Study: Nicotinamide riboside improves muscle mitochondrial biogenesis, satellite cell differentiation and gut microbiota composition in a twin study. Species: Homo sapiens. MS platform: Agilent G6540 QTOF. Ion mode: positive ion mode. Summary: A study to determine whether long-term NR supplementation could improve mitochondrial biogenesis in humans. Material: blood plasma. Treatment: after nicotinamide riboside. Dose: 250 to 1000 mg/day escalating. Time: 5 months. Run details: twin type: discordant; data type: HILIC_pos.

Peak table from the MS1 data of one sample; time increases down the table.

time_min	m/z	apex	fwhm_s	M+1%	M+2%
3.42	989.142	7.0e2	4	-	-
3.42	712.337	6.7e2	4	-	-
3.42	959.970	5.4e2	4	-	-
3.42	860.209	5.1e2	3	-	-
3.42	316.322	4.7e2	5	-	-
3.42	1014.059	4.7e2	2	-	-
3.42	907.418	4.6e2	3	-	-
3.42	266.753	4.5e2	11	-	-
3.42	537.532	4.5e2	3	-	-
3.42	195.185	4.3e2	6	-	-
3.43	188.826	2.2e3	13	-	-
3.43	264.756	1.7e3	13	-	-
3.43	1004.078	1.6e3	2	-	-
3.43	334.693	1.5e3	6	-	-
3.43	410.623	1.4e3	13	-	-
3.43	486.553	1.4e3	10	-	-
3.43	412.620	1.2e3	13	-	-
3.43	634.416	1.2e3	4	-	-
3.43	408.625	1.1e3	4	-	-
3.43	710.348	1.0e3	3	-	-
3.43	380.337	1.0e3	6	-	-
3.43	562.483	8.4e2	5	-	-
3.43	632.421	7.1e2	4	-	-
3.43	983.151	6.2e2	3	-	-
3.43	638.413	5.6e2	4	-	-
3.43	556.486	4.6e2	4	-	-
3.43	469.390	4.4e2	10	-	-
3.43	947.281	4.3e2	3	-	-
3.44	560.483	1.9e3	4	-	-
3.44	558.489	1.0e3	5	-	-
3.44	91.966	8.0e2	5	-	-
3.44	482.558	6.8e2	5	-	-
3.44	363.310	3.9e2	4	-	-
3.45	484.554	1.2e3	5	-	-
3.45	364.141	5.5e2	4	-	-
3.45	564.480	5.0e2	7	-	-
3.45	191.056	4.4e2	3	-	-
3.46	338.688	2.0e3	12	-	-
3.47	414.619	7.3e2	10	-	-
3.50	71.037	8.4e2	6	-	-
3.51	145.096	6.7e2	7	-	-
3.52	225.034	1.4e3	11	-	-
3.52	142.087	9.3e2	4	-	-
3.52	227.031	6.4e2	8	-	-
3.52	522.357	4.4e2	14	-	-
3.53	212.143	1.1e3	4	-	-
3.53	395.354	1.1e3	4	-	-
3.53	366.374	9.3e2	8	-	-
3.53	1006.077	6.3e2	6	-	-
3.53	497.340	5.7e2	10	-	-
3.53	945.283	4.0e2	4	-	-
3.54	283.008	1.3e3	6	-	-
3.54	312.155	1.2e3	12	30	-
3.54	189.058	1.1e3	7	-	-
3.54	364.143	9.9e2	8	-	-
3.54	320.717	9.8e2	11	-	-
3.54	546.509	6.3e2	5	-	-
3.54	708.346	5.3e2	5	-	-
3.54	172.851	5.2e2	15	-	-
3.54	162.127	4.3e2	6	-	-
3.54	159.051	4.1e2	7	-	-
3.54	712.343	4.0e2	6	-	-
3.56	416.191	2.2e3	8	-	-
3.56	468.390	2.1e3	61	-	-
3.56	285.006	1.6e3	4	-	-
3.56	116.891	1.3e3	7	-	-
3.56	271.974	7.4e2	4	-	-
3.56	1008.074	7.4e2	6	-	-
3.56	187.070	7.1e2	4	-	-
3.56	243.132	6.6e2	4	-	-
3.56	435.181	6.1e2	6	-	-
3.56	594.160	6.0e2	6	-	-
3.56	542.514	6.0e2	7	-	-
3.56	1010.071	6.0e2	5	-	-
3.56	365.143	5.9e2	7	-	-
3.56	760.581	5.3e2	19	-	-
3.56	396.645	5.2e2	14	-	-
3.56	195.147	4.9e2	7	-	-
3.56	784.583	4.7e2	10	-	-
3.56	391.344	4.7e2	4	-	-
3.56	191.073	4.6e2	4	-	-
3.56	1012.067	4.2e2	5	-	-
3.56	620.446	4.0e2	4	-	-
3.57	337.142	2.2e3	10	27	-
3.57	376.298	1.3e3	12	-	-
3.57	408.179	1.2e3	9	-	-
3.57	227.177	9.2e2	5	-	-
3.57	273.736	8.0e2	8	-	-
3.57	184.046	7.6e2	7	-	-
3.57	992.099	6.8e2	8	-	-
3.57	243.135	6.5e2	16	-	-
3.57	290.105	6.3e2	9	-	-
3.57	428.336	6.3e2	18	-	-
3.57	275.736	6.2e2	12	-	-
3.57	234.223	6.1e2	7	-	-
3.57	172.097	6.0e2	7	-	-
3.57	378.325	5.8e2	4	-	-
3.57	297.242	5.7e2	6	-	-
3.57	1004.083	5.2e2	7	-	-
3.57	244.785	5.1e2	19	-	-
